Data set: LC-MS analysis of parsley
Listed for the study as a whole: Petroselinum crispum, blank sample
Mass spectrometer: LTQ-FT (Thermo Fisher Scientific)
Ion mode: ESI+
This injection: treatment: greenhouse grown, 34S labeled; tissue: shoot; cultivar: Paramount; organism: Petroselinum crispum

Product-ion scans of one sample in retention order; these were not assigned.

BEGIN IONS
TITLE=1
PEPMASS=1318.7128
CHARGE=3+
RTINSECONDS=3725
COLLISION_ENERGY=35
1202.8868 13
1357.5052 65
1358.3508 39
1406.5623 13
1407.4135 31
1463.5150 61
1464.4701 52
1605.0852 100
1605.9564 57
1606.8510 14
END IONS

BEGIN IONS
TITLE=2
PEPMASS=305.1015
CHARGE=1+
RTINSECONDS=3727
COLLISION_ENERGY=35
202.9550 100
END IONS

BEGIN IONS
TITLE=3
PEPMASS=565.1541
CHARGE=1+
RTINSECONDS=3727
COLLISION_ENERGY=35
271.0473 100
433.0241 44
END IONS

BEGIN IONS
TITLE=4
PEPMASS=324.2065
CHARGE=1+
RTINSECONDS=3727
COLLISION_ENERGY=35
268.1109 100
END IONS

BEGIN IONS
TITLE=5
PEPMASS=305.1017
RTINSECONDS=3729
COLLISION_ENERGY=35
203.0018 100
END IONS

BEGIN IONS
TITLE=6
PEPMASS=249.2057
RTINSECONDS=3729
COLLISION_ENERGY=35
100.8527 7
114.9099 31
116.8402 15
172.9829 100
175.0050 9
203.1108 9
231.0328 19
232.1447 12
END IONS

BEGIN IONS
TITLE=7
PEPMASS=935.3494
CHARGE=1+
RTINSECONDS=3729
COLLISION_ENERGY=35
271.0403 49
433.1998 9
519.1025 100
669.3058 9
686.8848 4
687.4929 13
917.2012 14
END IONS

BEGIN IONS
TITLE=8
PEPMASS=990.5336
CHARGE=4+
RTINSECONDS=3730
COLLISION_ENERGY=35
860.5123 39
905.9885 46
906.7195 33
909.7622 34
910.5562 57
1068.5502 29
1069.1711 49
1069.7731 85
1118.8298 80
1204.0819 100
END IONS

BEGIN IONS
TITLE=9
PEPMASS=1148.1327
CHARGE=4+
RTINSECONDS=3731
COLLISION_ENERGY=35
827.0428 32
876.5752 36
926.0807 61
961.6571 92
1334.4651 100
1335.2184 42
1369.9952 38
1419.5667 29
1420.2863 41
1468.8463 28
END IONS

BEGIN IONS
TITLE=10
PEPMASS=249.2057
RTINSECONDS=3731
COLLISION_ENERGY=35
100.8744 6
114.8875 41
116.8798 17
173.0747 100
175.1008 15
203.1116 7
207.1743 5
220.9803 6
231.1014 33
232.1187 15
END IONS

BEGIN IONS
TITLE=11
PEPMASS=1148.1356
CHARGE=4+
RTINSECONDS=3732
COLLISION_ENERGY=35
826.9377 18
876.5095 55
926.0042 32
961.3875 68
1334.4630 100
1369.6685 22
1370.3199 23
1419.3904 51
1420.1588 28
1468.8815 53
END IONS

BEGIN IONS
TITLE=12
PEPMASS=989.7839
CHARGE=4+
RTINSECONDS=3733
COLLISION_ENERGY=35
905.9392 55
909.0986 34
910.0232 67
1067.8911 82
1068.6321 67
1069.2571 100
1117.9307 68
1118.7915 52
1202.8181 70
1203.5807 47
END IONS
